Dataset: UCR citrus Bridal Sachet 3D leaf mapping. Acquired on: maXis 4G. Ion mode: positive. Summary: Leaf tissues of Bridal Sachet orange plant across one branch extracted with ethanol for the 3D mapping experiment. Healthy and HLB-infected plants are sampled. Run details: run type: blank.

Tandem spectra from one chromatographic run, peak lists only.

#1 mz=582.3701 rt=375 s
- other peaks: 145.012	171.057	180.993	186.922	205.114	216.085	243.118	262.088	302.849	331.177	347.912	376.929	397.834	401.480	430.850	477.832	504.022	504.988	506.885	554.414	562.390	562.511	567.455	579.821	580.840
- main peaks: 347.157	550.015	582.368

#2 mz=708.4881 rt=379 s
- other peaks: 87.043	89.062	121.102	133.085	135.112	143.112	147.041	147.078	175.095	177.110	191.023	209.123	233.191	234.191	277.214	278.222	279.165	375.195	450.044	484.789	521.808	587.014	593.317	663.914	691.472	692.469	693.469
- main peaks: 708.489

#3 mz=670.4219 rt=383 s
- other peaks: 127.037	155.071	250.940	257.136	284.896	355.067	356.033	359.012	435.222	470.815	482.672	517.517	538.036	597.339	643.949	668.308
- main peaks: 219.062	243.121	327.201	331.175	349.914	453.825	492.838	500.888	500.993	510.873	595.212	670.416

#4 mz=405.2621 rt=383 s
- other peaks: 86.098	167.048	214.006	250.846	258.019	261.019	262.906	286.949	296.938	297.062	301.943	315.198	356.917	360.237	377.051	385.044	400.952
- main peaks: 405.261

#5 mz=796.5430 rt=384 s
- other peaks: 89.059	107.049	117.089	119.051	135.080	145.027	177.110	201.116	231.172	240.104	245.020	271.153	277.214	347.162	439.440	461.025	486.055	512.878	587.991	606.815	626.617	779.585	780.497	781.531
- main peaks: 165.090	233.194	779.505	796.543

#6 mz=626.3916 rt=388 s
- other peaks: 89.058	151.003	172.936	214.112	237.109	244.130	287.145	311.948	314.946	320.935	321.236	324.385	331.167	348.004	365.007	468.855	500.812	506.920	515.273	517.212	522.325	538.894	566.115	571.046	624.375
- main peaks: 271.149	407.425	626.398

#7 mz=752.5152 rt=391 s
- other peaks: 121.063	143.001	147.075	150.075	162.996	163.076	177.116	177.142	189.161	199.100	223.138	261.912	277.284	322.255	374.187	380.881	454.866	535.776	622.892	680.380	706.930	736.492
- main peaks: 89.059	133.086	233.190	277.206	735.476	752.515

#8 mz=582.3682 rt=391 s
- other peaks: 112.980	130.023	170.989	171.026	246.101	265.166	268.012	315.178	320.999	326.946	334.833	346.959	390.889	398.883	399.966	412.937	446.815	460.985	476.303	556.154	563.973	565.951	571.957
- main peaks: 171.060	199.095	536.730	550.487	582.370

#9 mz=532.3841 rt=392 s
- other peaks: 134.088	144.077	159.116	210.121	212.141	234.193	271.179	279.223	287.146	296.085	321.234	398.447	399.068	486.048	497.977	527.006
- main peaks: 89.059	121.066	133.083	177.114	233.188	277.213	403.236	404.232	515.360	516.370	517.371	532.384

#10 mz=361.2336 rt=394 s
- other peaks: 165.045	167.026	190.954	194.952	247.057	307.177	325.185	336.992
- main peaks: 361.233

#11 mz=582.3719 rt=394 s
- other peaks: 155.072	155.096	164.972	171.066	177.111	227.134	234.927	280.239	300.852	308.923	315.177	336.178	362.255	377.773	378.036	391.014	413.941	426.849	446.018	449.101	460.063	508.829	508.954	535.505	562.385	567.292	579.415
- main peaks: 582.371

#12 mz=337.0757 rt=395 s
- other peaks: 123.049	149.014	163.933	194.956	244.041	250.949	262.994	271.050	277.078	315.973	324.054	335.306
- main peaks: 137.059	231.984	335.187	337.073

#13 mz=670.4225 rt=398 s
- other peaks: 166.088	167.091	171.068	177.058	203.002	223.070	244.105	273.022	278.219	351.962	391.194	392.198	403.213	430.080	437.283	446.240	452.889	462.971	488.868	500.911	559.824	565.079	589.013	642.683	651.455	652.100	663.951
- main peaks: 670.425

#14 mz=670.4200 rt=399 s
- other peaks: 122.038	127.035	203.066	222.141	232.082	243.104	259.108	262.114	283.020	297.019	299.058	311.862	324.897	362.360	407.877	458.025	471.931	479.939	502.801	530.233	548.032	577.009	634.886	664.149	667.052	668.477	668.668
- main peaks: 670.423

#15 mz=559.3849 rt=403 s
- other peaks: 89.058	136.917	150.072	217.167	229.916	229.934	234.197	253.146	336.917	337.912	373.089	397.233	401.766	426.867	466.846	491.044	515.352
- main peaks: 133.086	165.094	221.140	233.184	235.128	277.219	306.240	309.182	311.872	447.261	559.384

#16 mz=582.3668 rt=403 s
- other peaks: 165.907	171.056	189.067	199.093	247.111	257.056	350.395	351.042	351.142	363.182	369.902	377.401	415.926	417.020	421.959	445.112	448.943	452.844	468.010	503.490	510.302	519.791	553.053	562.441	579.200	580.062	580.388
- main peaks: 582.373

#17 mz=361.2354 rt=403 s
- other peaks: 164.111	177.108	191.056	262.988	266.983
- main peaks: 136.009	244.963	254.999	301.030	359.220	361.235

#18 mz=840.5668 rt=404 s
- other peaks: 113.135	121.062	133.085	136.975	145.056	147.068	149.132	167.023	176.098	177.114	217.069	233.201	234.194	265.165	268.937	277.214	309.191	364.931	502.681	614.975	629.037	665.365	695.222	709.961	771.030	823.528	823.577
- main peaks: 840.568

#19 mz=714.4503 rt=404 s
- other peaks: 91.062	115.999	132.979	171.064	257.133	306.035	323.232	375.195	389.902	435.219	464.261	466.286	467.280	507.266	548.528	549.279	576.996	583.949	614.068	629.345	642.354	655.155	669.724	690.168	710.510	712.550
- main peaks: 711.492	714.446

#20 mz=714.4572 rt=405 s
- other peaks: 171.054	177.110	186.084	209.115	259.223	303.133	316.872	337.973	345.852	391.191	397.874	419.221	429.850	435.037	447.070	479.240	498.762	532.906	558.807	563.093	594.872	601.942	602.928	621.670	696.867	708.470	710.506
- main peaks: 714.452

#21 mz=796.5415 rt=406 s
- other peaks: 121.065	133.080	136.006	147.080	157.064	158.050	163.101	178.117	191.145	233.188	234.192	261.212	277.224	278.221	310.184	321.239	337.213	360.023	591.705	663.848	704.015	717.482	779.477	779.510	781.519
- main peaks: 89.057	780.524	796.542

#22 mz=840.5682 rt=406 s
- other peaks: 87.053	91.051	121.067	133.086	134.085	147.078	161.125	163.075	165.098	166.094	169.022	177.118	187.086	207.135	233.184	277.212	331.168	350.806	472.837	507.248	636.849	688.866	703.824	809.028	838.562
- main peaks: 89.057	191.108	840.574

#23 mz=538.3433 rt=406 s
- other peaks: 75.044	116.012	133.082	135.090	150.028	188.067	188.935	197.897	200.099	218.022	230.151	243.923	253.117	283.173	287.144	358.956	393.903	403.989	425.211	431.166	459.542	461.985	474.800	492.981	507.495	530.336	531.359
- main peaks: 538.344

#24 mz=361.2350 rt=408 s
- other peaks: 83.082	210.957	239.149	251.159	284.927	322.053	339.147	342.229	353.421
- main peaks: 188.973	211.986	226.950	244.920	264.980	361.233

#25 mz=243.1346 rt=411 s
- other peaks: 130.998	199.844	207.871
- main peaks: 93.018	198.002	243.135

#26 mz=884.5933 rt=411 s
- other peaks: 116.068	122.069	134.087	175.099	185.006	277.213	290.925	305.205	327.190	452.883	461.918	497.343	525.764	577.605	615.084	696.468	714.813	800.935	817.008	843.969	867.604	869.559
- main peaks: 87.049	89.060	121.064	133.086	844.997	884.595

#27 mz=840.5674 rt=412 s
- other peaks: 87.043	121.066	133.081	136.117	160.080	176.181	177.097	178.138	225.043	233.187	234.198	260.206	273.130	274.972	279.172	297.058	307.177	332.945	353.227	422.804	464.951	775.998	814.042	823.545	824.553	826.551	836.839
- main peaks: 840.570

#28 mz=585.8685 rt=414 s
- main peaks: 89.058	102.005	133.088	155.099	177.112	188.119	199.125	210.115	221.136	232.135	243.150	259.202	265.161	274.177	276.160	295.692	324.873	381.245	390.268	443.514	569.314	574.908	577.331	577.851	582.371	583.359	583.391	583.895

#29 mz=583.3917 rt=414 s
- other peaks: 87.043	131.069	133.088	133.972	134.082	146.103	175.093	177.113	197.150	210.109	219.138	221.143	243.148	244.127	287.184	295.689	296.699	323.188	370.229	388.258	388.933	397.247	437.234	481.267	520.336	575.375
- main peaks: 581.365

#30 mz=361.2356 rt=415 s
- other peaks: 208.924	225.881	237.058	249.967	256.971	277.952	283.022	285.033	316.844	322.966	324.070	344.874
- main peaks: 163.074	258.987	299.946	342.262	353.857	361.236

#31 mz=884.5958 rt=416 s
- other peaks: 204.885	234.188	237.131	260.123	374.851	382.071	453.060	636.981	659.735	681.987	722.553	755.402	760.262	844.972	867.711	872.774
- main peaks: 89.059	133.083	232.099	233.190	272.935	277.224	282.925	427.921	537.004	843.964	868.562	884.591

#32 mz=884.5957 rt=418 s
- other peaks: 121.063	127.037	135.079	162.117	201.115	233.229	279.150	444.870	479.237	482.852	514.692	515.906	599.951	624.756	632.978	647.024	691.689	748.102	754.472	760.355	819.003	867.593	868.570	881.733
- main peaks: 133.087	233.195	277.214	884.587

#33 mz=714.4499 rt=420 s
- other peaks: 107.070	137.024	147.083	169.085	172.064	188.065	218.951	239.946	243.123	245.129	259.115	265.047	276.112	278.208	278.242	287.144	300.920	303.140	463.239	479.259	479.891	526.214	615.277	641.336	711.474	711.525
- main peaks: 710.506	714.447

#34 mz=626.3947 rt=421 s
- other peaks: 79.053	90.064	108.073	127.034	133.086	177.007	182.129	227.031	243.119	244.922	265.167	271.147	278.260	314.929	315.018	389.039	391.196	392.825	406.842	520.350	531.923	542.757	553.305	559.776	598.877	606.262	624.220
- main peaks: 626.394

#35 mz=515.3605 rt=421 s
- other peaks: 121.065	178.991	206.974	254.147	446.476
- main peaks: 89.059	133.086	149.095	165.095	177.113	233.190	243.143	253.140	259.202	277.210	278.216	321.249	326.212	359.215	372.938	403.233	407.771	416.949	445.009	453.263	471.349	509.847	515.362

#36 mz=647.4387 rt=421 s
- other peaks: 87.038	135.087	173.001	175.099	191.069	217.168	260.212	392.435	439.423	484.394	490.443	498.569	641.394
- main peaks: 89.058	121.052	133.085	149.092	177.110	178.107	221.136	233.190	277.212	303.239	318.996	321.235	365.272	535.301	647.431

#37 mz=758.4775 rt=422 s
- other peaks: 77.020	90.873	133.084	169.022	171.063	199.092	257.134	266.927	328.215	331.168	373.229	375.206	406.849	435.188	507.276	534.943	552.912	562.945	587.996	592.682	614.941	625.356	645.354	651.297	752.520	754.491
- main peaks: 234.193	758.469

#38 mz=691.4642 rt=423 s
- other peaks: 119.087	264.870	266.163	278.226	445.998	628.766
- main peaks: 89.058	125.104	131.069	133.082	135.088	150.064	177.115	221.129	221.143	233.180	277.215	297.167	309.196	315.196	327.207	353.223	432.938	573.864	579.340	584.629	609.994	691.462

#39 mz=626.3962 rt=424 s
- other peaks: 127.036	149.009	199.102	275.203	287.164	306.129	315.182	328.207	331.159	337.201	348.931	355.060	373.900	375.193	391.168	391.242	392.801	408.768	415.856	419.258	420.227	433.921	435.044	453.948	470.838	487.969	600.639
- main peaks: 626.394

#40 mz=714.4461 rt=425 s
- other peaks: 103.057	129.046	134.090	151.978	205.011	243.117	246.107	247.079	271.141	331.166	375.186	376.117	391.189	417.040	439.229	476.837	480.782	525.310	550.974	612.390	693.454	695.482	699.412	709.359	710.227	710.492	711.513
- main peaks: 714.445

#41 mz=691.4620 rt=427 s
- other peaks: 121.071	134.088	211.133	228.031	323.243	412.137	522.842	559.831
- main peaks: 89.061	133.087	150.106	165.092	177.115	223.937	241.978	247.219	259.207	277.219	309.193	371.223	515.357	527.835	579.352	603.406	626.407	642.393	648.985	691.468

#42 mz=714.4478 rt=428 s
- other peaks: 155.072	178.106	188.061	199.095	213.117	216.085	245.018	287.146	296.911	331.170	362.260	367.201	372.897	378.944	388.923	391.197	419.220	438.121	454.866	600.827	604.810	618.065	632.981	641.346	642.347	656.366	661.309
- main peaks: 714.454

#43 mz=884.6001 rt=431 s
- other peaks: 87.043	119.082	133.065	133.092	147.076	151.098	165.092	177.125	230.924	361.028	365.954	400.010	432.024	565.724	664.626	753.800	755.001	795.019	844.099	868.563	879.371
- main peaks: 89.061	121.064	233.191	277.215	843.978	867.559	884.596

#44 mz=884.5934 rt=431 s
- other peaks: 89.059	107.062	133.085	150.070	207.035	213.105	218.161	265.161	303.146	344.200	410.296	436.216	483.958	492.877	503.230	551.108	566.835	579.960	653.727	732.445	766.248	789.695	810.919	823.006
- main peaks: 259.205	277.212	870.962	884.595

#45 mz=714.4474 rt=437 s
- other peaks: 234.189	259.117	260.133	261.902	270.869	290.192	293.098	301.157	308.009	344.938	367.952	375.195	450.814	465.239	490.781	495.968	513.803	562.755	623.106	638.860	643.380	650.446	685.676	691.080	710.482	711.496
- main peaks: 287.141	714.449

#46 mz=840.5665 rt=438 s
- other peaks: 85.063	87.042	89.062	107.073	107.083	121.064	128.059	131.067	133.087	177.108	191.103	221.132	233.201	235.132	267.178	277.216	278.217	379.350	452.279	612.128	699.868	751.854	795.871	823.520	823.596	824.553	825.539
- main peaks: 840.563

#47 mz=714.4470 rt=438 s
- other peaks: 121.100	122.064	155.070	223.067	226.087	233.165	234.198	266.975	271.145	287.159	288.153	365.137	372.873	373.020	375.208	379.029	391.203	419.247	429.030	463.207	480.255	494.280	540.297	667.005	702.420	710.489	711.486
- main peaks: 714.449

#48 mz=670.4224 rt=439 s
- other peaks: 90.976	133.097	147.082	185.072	227.124	232.090	245.078	274.005	287.159	305.029	315.177	331.168	333.165	376.839	389.104	420.226	444.474	483.865	546.876	552.826	579.020	597.331	598.337	650.458	666.466	667.396	667.484
- main peaks: 670.421

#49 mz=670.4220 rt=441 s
- other peaks: 88.049	155.061	171.062	215.089	229.212	243.134	259.112	260.113	265.157	273.151	275.228	326.965	347.160	358.895	390.800	391.186	416.800	429.092	435.252	496.841	597.335	598.326	658.398	666.466	667.474	668.333	668.387
- main peaks: 670.421

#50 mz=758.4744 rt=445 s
- other peaks: 89.057	133.089	140.068	163.100	171.056	221.144	259.116	271.199	278.218	303.137	304.126	315.175	322.246	331.151	442.767	507.273	595.842	603.876	610.553	625.808	686.380	687.471	756.435	756.503	756.785
- main peaks: 754.525	755.536	758.474

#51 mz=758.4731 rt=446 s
- other peaks: 89.050	133.087	171.063	177.113	216.087	218.077	234.193	243.117	277.211	304.142	317.148	331.170	332.172	359.020	369.122	372.886	419.227	420.260	479.231	482.837	507.277	507.832	574.256	596.225	652.837	754.538	755.541
- main peaks: 758.474
